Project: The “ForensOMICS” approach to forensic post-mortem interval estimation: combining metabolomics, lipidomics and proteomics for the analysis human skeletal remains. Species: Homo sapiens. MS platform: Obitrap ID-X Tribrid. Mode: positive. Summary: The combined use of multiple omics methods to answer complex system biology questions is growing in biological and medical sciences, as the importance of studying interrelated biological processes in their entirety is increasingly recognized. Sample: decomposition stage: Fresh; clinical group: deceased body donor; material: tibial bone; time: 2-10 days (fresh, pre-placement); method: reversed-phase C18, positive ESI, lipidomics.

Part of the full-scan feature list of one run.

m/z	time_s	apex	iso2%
887.6107	208	7.9e5	-
636.4474	208	7.7e5	-
709.4461	208	7.4e5	-
731.4594	208	7.4e5	-
491.8766	208	6.9e5	-
584.4744	208	6.5e5	-
621.3933	208	6.5e5	-
513.8894	209	9.2e5	-
524.7089	211	1.0e6	-
558.4166	211	7.8e5	-
554.0596	211	7.4e5	-
493.6511	211	6.5e5	-
702.2139	212	1.3e6	48
461.3644	212	1.1e6	-
480.4265	212	7.0e5	-
858.6621	212	7.6e5	-
830.6345	213	2.3e6	-
775.5676	214	7.3e5	-
672.5047	218	3.5e6	-
856.6501	218	3.0e6	-
698.5203	218	2.5e6	-
726.5524	218	2.2e6	-
1036.7716	218	2.1e6	-
772.5488	218	1.9e6	-
658.5111	218	1.9e6	-
1080.7982	218	1.8e6	-
1124.8244	218	1.7e6	-
880.1138	218	1.7e6	-
1008.7399	218	1.4e6	20
1052.7665	218	1.3e6	-
902.1272	218	1.1e6	-
844.0852	218	1.1e6	-
698.5561	218	1.1e6	-
677.4601	218	9.3e5	-
1184.8459	218	9.2e5	-
884.6808	218	9.1e5	-
672.5404	218	8.9e5	-
945.6531	218	6.8e5	-
924.6420	218	6.8e5	-
865.5968	218	6.7e5	-
436.4004	221	8.0e5	-
395.3638	222	1.9e6	-
694.5618	224	1.4e6	-
670.5254	224	1.1e6	-
962.6720	224	1.0e6	-
436.3427	225	2.8e6	-
391.2853	225	2.6e6	-
646.4712	225	2.3e6	-
934.6399	225	2.1e6	22
375.3478	225	1.7e6	-
666.5306	225	1.6e6	-
818.5878	225	1.6e6	-
699.5235	225	1.4e6	-
413.2670	225	1.3e6	-
712.5722	225	8.8e5	-
865.5961	225	8.2e5	-
826.6401	225	8.1e5	-
866.6706	225	7.6e5	-
640.5147	225	2.0e6	-
643.4546	225	1.3e6	-
939.5958	225	7.4e5	-
638.4997	225	6.9e5	-
774.5638	226	2.1e6	-
703.4752	226	1.4e6	-
854.6338	226	1.1e6	-
828.6180	226	9.8e5	-
642.4937	226	8.0e5	-
777.5788	227	1.1e6	-
953.6708	227	7.8e5	-
708.4638	227	7.7e5	-
840.5716	227	7.6e5	-
1173.8051	227	7.6e5	-
1129.7799	227	7.2e5	-
1085.7534	227	7.1e5	-
1041.7254	227	7.0e5	-
969.6655	227	7.0e5	-
1013.6906	227	6.5e5	-
835.5869	230	3.5e6	-
845.6105	230	3.3e6	-
815.5639	230	3.1e6	-
817.5788	230	2.7e6	-
814.6394	230	2.4e6	-
647.4858	230	2.4e6	-
371.3166	230	2.3e6	-
705.5276	230	2.1e6	-
798.5616	230	2.1e6	-
861.6045	230	2.1e6	21
691.5116	230	1.9e6	-
796.5462	230	1.9e6	-
975.7106	230	1.8e6	-
776.5771	230	1.7e6	-
833.5737	230	1.7e6	-
789.5482	230	1.7e6	-
821.5699	230	1.6e6	-
1168.8493	230	1.6e6	-
859.5894	230	1.5e6	-
901.6279	230	1.5e6	-
972.7696	230	1.4e6	-
440.3272	230	1.4e6	-
669.4706	230	1.4e6	-
